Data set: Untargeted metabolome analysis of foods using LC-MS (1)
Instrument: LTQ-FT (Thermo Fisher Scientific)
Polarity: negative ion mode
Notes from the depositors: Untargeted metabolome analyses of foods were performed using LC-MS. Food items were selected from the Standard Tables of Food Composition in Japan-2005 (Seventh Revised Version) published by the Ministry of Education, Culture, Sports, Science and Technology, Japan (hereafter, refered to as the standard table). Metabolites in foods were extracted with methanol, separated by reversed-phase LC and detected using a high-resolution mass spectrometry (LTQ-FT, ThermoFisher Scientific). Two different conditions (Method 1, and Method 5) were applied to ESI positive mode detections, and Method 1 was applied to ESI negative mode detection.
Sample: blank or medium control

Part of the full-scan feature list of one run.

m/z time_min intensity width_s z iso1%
225.008 55.51 7.3e2 17 - -
405.925 55.56 1.3e3 17 - -
275.169 55.62 9.2e2 229 - -
613.850 55.67 1.5e3 30 - -
552.466 55.67 1.1e3 23 - -
221.843 55.79 9.9e2 83 - -
519.215 55.84 1.6e3 651 - -
394.604 55.84 1.1e3 37 - -
394.614 55.90 1.1e3 23 - -
502.232 55.90 8.6e2 63 - -
261.153 55.90 7.3e2 73 - -
690.562 55.95 2.3e3 29 - -
552.454 55.95 1.5e3 77 - -
424.967 55.95 1.4e3 46 - -
394.612 55.95 1.3e3 70 - -
502.226 55.95 8.8e2 33 - -
613.834 56.00 2.3e3 63 - -
460.378 56.00 9.6e2 40 - -
920.731 56.06 9.0e2 43 - -
690.533 56.11 1.8e3 10 - -
613.808 56.11 1.7e3 16 - -
247.137 56.11 1.6e3 60 - -
424.948 56.11 9.8e2 16 - -
690.549 56.22 2.1e3 33 - -
1365.979 56.22 1.7e3 751 - -
219.846 56.22 1.3e3 23 - -
424.960 56.22 1.2e3 36 - -
394.605 56.22 1.2e3 36 - -
460.371 56.22 8.9e2 43 - -
552.444 56.28 1.4e3 26 - -
403.216 56.28 8.2e2 99 - -
552.456 56.39 1.3e3 24 - -
789.180 56.50 1.5e3 26 - -
424.951 56.50 1.1e3 30 - -
394.596 56.50 1.0e3 36 - -
502.212 56.50 9.2e2 26 - -
460.362 56.50 9.0e2 36 - -
690.536 56.56 2.0e3 30 - -
613.811 56.56 2.0e3 36 - -
1381.032 56.56 1.1e3 26 - -
247.137 56.72 1.7e3 50 - -
460.355 56.72 7.1e2 33 - -
920.707 56.77 7.8e2 50 - -
394.599 56.77 7.3e2 26 - -
424.946 56.83 1.0e3 33 - -
613.800 56.89 2.1e3 24 - -
690.523 56.89 2.1e3 20 - -
789.165 56.89 1.5e3 13 - -
552.422 56.89 1.4e3 33 - -
303.163 57.05 8.2e2 57 - -
219.845 57.16 1.7e3 99 - -
789.231 57.16 1.4e3 23 - -
394.621 57.16 1.0e3 20 - -
613.817 57.22 1.8e3 30 - -
789.188 57.22 1.5e3 17 - -
552.440 57.22 1.1e3 40 - -
424.957 57.22 7.4e2 53 - -
552.447 57.33 1.4e3 30 - -
920.741 57.33 9.3e2 56 - -
502.226 57.33 8.3e2 36 - -
460.374 57.33 8.2e2 26 - -
394.605 57.44 7.8e2 23 - -
221.843 57.49 1.2e3 125 - -
424.960 57.49 8.8e2 26 - -
305.179 57.55 8.4e2 56 - -
690.560 57.60 2.2e3 36 - -
219.846 57.60 1.6e3 39 - -
613.837 57.66 2.0e3 49 - -
789.220 57.66 1.8e3 78 - -
789.229 57.71 1.7e3 13 - -
1381.110 57.71 1.2e3 55 - -
424.976 57.71 1.1e3 29 - -
353.215 57.76 8.1e2 36 - -
460.381 57.76 8.0e2 26 - -
387.221 57.76 7.4e2 153 - -
373.999 57.82 9.0e2 42 - -
690.595 57.93 2.5e3 32 - -
613.864 57.93 2.1e3 32 - -
372.002 57.93 1.5e3 39 - -
552.479 57.93 1.3e3 29 - -
394.630 57.93 1.2e3 22 - -
424.985 57.93 1.2e3 26 - -
229.127 57.93 1.1e3 42 - -
502.254 57.93 7.7e2 29 - -
789.250 57.98 1.7e3 16 - -
229.126 57.98 1.1e3 35 - -
920.780 57.98 9.7e2 32 - -
460.401 57.98 8.9e2 19 - -
230.986 58.03 2.1e3 26 - -
690.585 58.09 1.9e3 32 - -
789.241 58.09 1.5e3 42 - -
394.622 58.09 9.8e2 35 - -
1104.926 58.09 8.4e2 29 - -
613.854 58.14 1.8e3 32 - -
552.467 58.14 1.5e3 29 - -
424.978 58.14 9.0e2 42 - -
221.843 58.30 9.7e2 32 - -
275.168 58.30 9.4e2 62 - -
690.555 58.36 2.3e3 23 - -
613.827 58.36 2.1e3 26 - -
299.027 58.36 1.4e3 16 - -
552.447 58.36 1.4e3 26 - -
435.242 58.36 9.3e2 288 - -
460.375 58.36 9.0e2 55 - -
406.902 58.36 7.9e2 33 - -
920.732 58.41 8.7e2 55 - -
219.846 58.47 1.7e3 58 - -
221.842 58.47 1.3e3 91 - -
389.237 58.47 8.2e2 111 - -
424.972 58.57 1.3e3 49 - -
690.537 58.63 2.3e3 16 - -
613.814 58.63 2.2e3 13 - -
789.182 58.63 1.5e3 16 - -
394.597 58.63 1.1e3 10 - -
424.950 58.63 1.0e3 20 - -
613.796 58.68 1.6e3 16 - -
403.216 58.68 1.0e3 62 - -
377.218 58.68 8.0e2 191 - -
305.179 58.74 2.2e3 36 - -
289.184 58.74 1.1e3 202 - -
421.227 58.74 8.1e2 108 - -
789.233 58.90 1.2e3 23 - -
317.179 58.90 8.0e2 71 - -
613.862 58.95 1.1e3 39 - -
424.981 58.95 7.4e2 23 - -
1381.111 59.00 1.1e3 29 - -
460.385 59.00 1.0e3 23 - -
1104.900 59.00 8.8e2 29 - -
920.756 59.00 8.2e2 29 - -
690.548 59.11 2.2e3 29 - -
219.846 59.11 1.5e3 36 - -
1381.062 59.11 1.2e3 59 - -
613.819 59.22 2.3e3 23 - -
552.438 59.22 1.3e3 36 - -
394.599 59.22 1.1e3 30 - -
460.368 59.22 9.2e2 23 - -
303.163 59.34 1.8e3 30 - -
789.189 59.34 1.6e3 56 - -
424.955 59.34 1.2e3 52 - -
613.826 59.39 2.2e3 39 - -
690.551 59.39 2.1e3 36 - -
552.444 59.39 1.4e3 39 - -
394.608 59.39 1.0e3 26 - -
502.221 59.39 8.5e2 30 - -
460.373 59.39 8.1e2 59 - -
467.232 59.39 7.4e2 103 - -
789.201 59.45 1.6e3 36 - -
920.724 59.45 9.1e2 78 - -
690.531 59.50 1.7e3 10 - -
613.809 59.50 1.5e3 10 - -
460.362 59.50 7.4e2 10 - -
389.237 59.55 1.1e3 75 - -
219.846 59.61 1.6e3 42 - -
613.843 59.66 2.4e3 16 - -
424.971 59.66 1.3e3 16 - -
394.613 59.66 1.3e3 23 - -
1104.865 59.72 8.8e2 58 - -
424.966 59.77 1.0e3 46 - -
690.562 59.82 1.8e3 19 - -
613.834 59.82 1.8e3 26 - -
353.215 59.88 9.0e2 158 - -
303.200 59.93 8.4e2 84 - -
552.463 59.99 1.9e3 16 - -
789.231 59.99 1.8e3 19 - -
394.619 59.99 1.5e3 58 - -
424.975 59.99 1.3e3 29 - -
1381.121 59.99 1.2e3 16 - -
460.389 59.99 1.1e3 26 - -
502.242 59.99 1.0e3 29 - -
371.226 59.99 9.6e2 133 - -
421.227 60.15 8.1e2 80 - -
690.541 60.26 1.8e3 19 - -
219.845 60.26 1.7e3 29 - -
613.816 60.26 1.7e3 22 - -
394.598 60.26 9.0e2 32 - -
424.950 60.26 8.4e2 16 - -
460.365 60.26 7.7e2 29 - -
479.853 60.31 1.0e3 1217 - -
789.200 60.36 1.3e3 26 - -
552.442 60.36 1.2e3 16 - -
518.093 60.36 7.7e2 55 - -
221.842 60.41 1.2e3 87 - -
394.604 60.41 8.4e2 13 - -
219.846 60.52 1.7e3 16 - -
371.226 60.52 1.0e3 32 - -
552.471 60.57 1.4e3 10 - -
394.622 60.57 1.2e3 19 - -
424.979 60.57 1.1e3 19 - -
920.761 60.57 8.0e2 16 - -
502.247 60.57 7.7e2 26 - -
789.228 60.63 1.7e3 19 - -
357.247 60.63 9.0e2 87 - -
394.612 60.73 1.2e3 39 - -
613.829 60.79 2.6e3 74 - -
460.374 60.79 1.0e3 55 - -
613.817 60.84 2.3e3 23 - -
552.438 60.84 1.3e3 16 - -
394.600 60.84 1.2e3 45 - -
424.955 60.84 1.1e3 16 - -
460.367 60.84 7.9e2 16 - -
690.528 60.84 7.5e2 29 - -
424.959 60.95 1.3e3 29 - -
613.848 61.01 1.7e3 22 - -
920.762 61.01 8.7e2 10 - -
289.184 61.11 1.1e3 26 - -
317.179 61.11 9.8e2 67 - -
552.457 61.16 1.6e3 19 - -
424.969 61.16 1.2e3 26 - -
1104.879 61.22 1.0e3 71 - -
394.607 61.27 1.4e3 68 - -
371.226 61.27 8.2e2 42 - -
789.183 61.32 1.5e3 29 - -
221.842 61.32 1.1e3 42 - -
502.219 61.32 8.9e2 32 - -
424.955 61.38 1.0e3 26 - -
424.950 61.38 8.5e2 26 - -
460.367 61.38 8.2e2 26 - -
613.799 61.48 1.2e3 13 - -
424.943 61.48 7.4e2 16 - -
613.817 61.54 2.1e3 26 - -
690.543 61.54 2.1e3 29 - -
552.436 61.54 1.4e3 32 - -
552.460 61.70 1.3e3 39 - -
289.184 61.70 1.1e3 119 - -
460.385 61.70 9.2e2 19 - -
317.197 61.76 7.9e2 142 - -
424.972 61.86 9.7e2 13 - -
613.852 61.92 2.0e3 13 - -
552.467 61.92 1.3e3 16 - -
221.843 61.92 1.1e3 58 - -
394.626 61.92 7.9e2 19 - -
424.983 61.92 7.4e2 19 - -
613.840 62.03 2.1e3 42 - -
789.213 62.03 2.0e3 35 - -
552.451 62.03 1.9e3 122 - -
502.233 62.03 1.1e3 35 - -
518.093 62.03 9.1e2 45 - -
502.219 62.13 7.7e2 26 - -
243.142 62.18 1.6e3 45 - -
552.438 62.18 1.4e3 48 - -
394.604 62.18 1.3e3 54 - -
424.959 62.18 1.3e3 48 - -
394.599 62.18 9.8e2 16 - -
406.903 62.18 7.8e2 225 - -
690.552 62.24 2.2e3 32 - -
789.198 62.24 1.7e3 35 - -
386.018 62.24 1.6e3 45 - -
388.015 62.24 1.3e3 19 - -
460.373 62.24 9.1e2 35 - -
920.726 62.24 9.0e2 26 - -
460.363 62.35 8.0e2 26 - -
613.814 62.40 2.1e3 32 - -
690.534 62.40 1.3e3 29 - -
1381.064 62.45 1.2e3 23 - -
424.951 62.45 1.0e3 32 - -
552.429 62.51 8.4e2 29 - -
482.104 62.51 8.4e2 1791 - -
613.850 62.56 2.1e3 19 - -
789.209 62.61 1.8e3 39 - -
319.195 62.67 2.5e3 38 1 18
219.846 62.67 1.7e3 35 - -
385.205 62.67 1.1e3 22 - -
421.263 62.67 1.0e3 186 - -
1104.904 62.67 8.7e2 55 - -
584.066 62.67 8.3e2 52 - -
331.195 62.72 1.0e3 96 - -
518.091 62.72 8.3e2 52 - -
1381.082 62.78 1.3e3 32 - -
613.851 62.82 2.1e3 9 - -
552.470 62.82 1.3e3 35 - -
423.224 62.82 9.1e2 299 - -
460.377 62.88 1.0e3 32 - -
502.227 62.88 9.6e2 22 - -
1104.868 62.88 9.2e2 61 - -
613.839 63.04 2.1e3 29 - -
219.846 63.04 1.7e3 36 - -
789.219 63.04 1.7e3 29 - -
394.617 63.04 1.1e3 58 - -
424.971 63.04 1.1e3 61 - -
317.215 63.04 9.3e2 152 - -
920.753 63.04 9.0e2 26 - -
502.241 63.10 7.6e2 55 - -
317.179 63.21 1.8e3 39 - -
552.456 63.26 1.2e3 36 - -
371.226 63.31 1.3e3 141 - -
690.579 63.37 2.4e3 10 - -
789.230 63.37 1.8e3 19 - -
424.974 63.37 1.0e3 32 - -
394.620 63.37 1.0e3 54 - -
920.764 63.37 9.8e2 25 - -
460.389 63.37 7.9e2 32 - -
219.846 63.42 1.6e3 25 - -
431.229 63.42 9.3e2 22 - -
789.202 63.48 1.6e3 22 - -
552.445 63.53 1.5e3 35 - -
394.612 63.53 1.2e3 16 - -
588.956 63.53 1.0e3 54 - -
789.170 63.58 2.0e3 29 - -
394.602 63.68 1.5e3 32 - -
424.955 63.68 1.4e3 144 - -
221.843 63.68 1.3e3 96 - -
460.366 63.68 1.1e3 16 - -
502.216 63.68 9.4e2 16 - -
690.527 63.79 1.3e3 16 - -
387.221 63.79 8.0e2 186 - -
690.565 63.84 2.5e3 71 - -
613.835 63.84 2.5e3 13 - -
789.210 63.84 1.7e3 22 - -
552.452 63.84 1.6e3 26 - -
219.846 63.90 1.8e3 60 - -
394.597 63.95 1.3e3 29 - -
491.133 63.95 7.5e2 22 - -
289.184 64.06 1.2e3 44 - -
221.842 64.06 9.9e2 38 - -
789.193 64.16 1.9e3 32 - -
1381.065 64.16 1.4e3 44 - -
518.091 64.27 8.1e2 102 - -
690.551 64.32 2.5e3 38 - -
613.825 64.32 2.3e3 48 - -
552.444 64.32 1.6e3 41 - -
789.199 64.37 1.7e3 38 - -
1104.865 64.37 9.3e2 57 - -
394.618 64.43 9.2e2 35 - -
421.227 64.43 7.4e2 115 - -
403.216 64.48 1.3e3 218 - -
385.205 64.48 9.8e2 204 - -
394.605 64.53 1.3e3 86 - -
690.564 64.58 2.1e3 32 - -
613.837 64.58 2.0e3 29 - -
789.214 64.58 1.5e3 32 - -
552.455 64.58 1.4e3 38 - -
394.610 64.58 9.6e2 22 - -
920.741 64.58 9.3e2 38 - -
325.184 64.69 7.7e2 117 - -
552.434 64.80 1.7e3 19 - -
394.599 64.80 1.3e3 64 - -
502.215 64.80 8.7e2 22 - -
424.949 64.85 1.3e3 51 - -
331.195 64.85 1.1e3 64 - -
375.257 64.85 8.2e2 115 - -
518.092 64.85 7.8e2 112 - -
690.526 64.91 2.0e3 13 - -
394.592 64.91 9.8e2 13 - -
460.356 64.91 8.2e2 10 - -
1104.841 64.91 7.9e2 35 - -
613.790 64.91 7.7e2 26 - -
613.807 64.96 2.4e3 58 - -
789.185 64.96 1.7e3 39 - -
371.226 64.96 1.3e3 77 - -
394.594 64.96 1.3e3 67 - -
219.846 65.01 1.7e3 58 - -
358.993 65.01 9.7e2 10 - -
613.838 65.12 1.9e3 26 - -
690.566 65.12 1.8e3 19 - -
339.236 65.12 9.6e2 45 - -
421.263 65.23 1.3e3 108 - -
920.719 65.23 7.9e2 22 - -
389.237 65.28 1.4e3 278 - -
690.508 65.34 2.0e3 42 - -
613.786 65.34 1.9e3 22 - -
403.216 65.34 1.3e3 176 1 26
333.210 65.34 1.1e3 83 - -
424.929 65.34 9.7e2 26 - -
690.529 65.44 2.3e3 47 - -
613.826 65.49 1.8e3 29 - -
371.226 65.49 1.3e3 29 - -
552.443 65.49 1.2e3 60 - -
394.585 65.60 1.0e3 38 - -
219.846 65.71 1.7e3 88 - -
221.843 65.71 1.1e3 38 - -
375.257 65.71 9.0e2 167 - -
690.551 65.76 2.0e3 41 - -
460.367 65.76 8.9e2 22 - -
394.587 65.81 1.1e3 35 - -
484.127 65.81 8.5e2 215 - -
1104.813 65.81 8.4e2 25 - -
1381.002 65.86 1.3e3 28 - -
518.467 65.97 9.4e2 1354 - -
789.188 66.02 1.6e3 25 - -
552.433 66.02 1.4e3 34 - -
333.210 66.07 1.2e3 28 - -
424.950 66.07 1.1e3 65 - -
559.454 66.07 8.7e2 1071 - -
359.208 66.07 7.8e2 250 - -
344.979 66.12 1.2e3 31 - -
1129.423 66.12 8.6e2 951 - -
502.193 66.12 8.4e2 53 - -
690.506 66.17 2.4e3 21 - -
789.148 66.17 1.8e3 28 - -
552.409 66.17 1.6e3 31 - -
516.977 66.17 1.6e3 1339 - -
394.579 66.17 1.3e3 34 - -
424.931 66.17 1.3e3 31 - -
460.342 66.17 9.8e2 31 - -
552.419 66.22 1.7e3 12 - -
402.030 66.22 1.5e3 47 - -
460.349 66.22 1.2e3 31 - -
789.163 66.28 2.0e3 31 - -
271.173 66.28 7.4e2 22 - -
394.584 66.33 1.4e3 31 - -
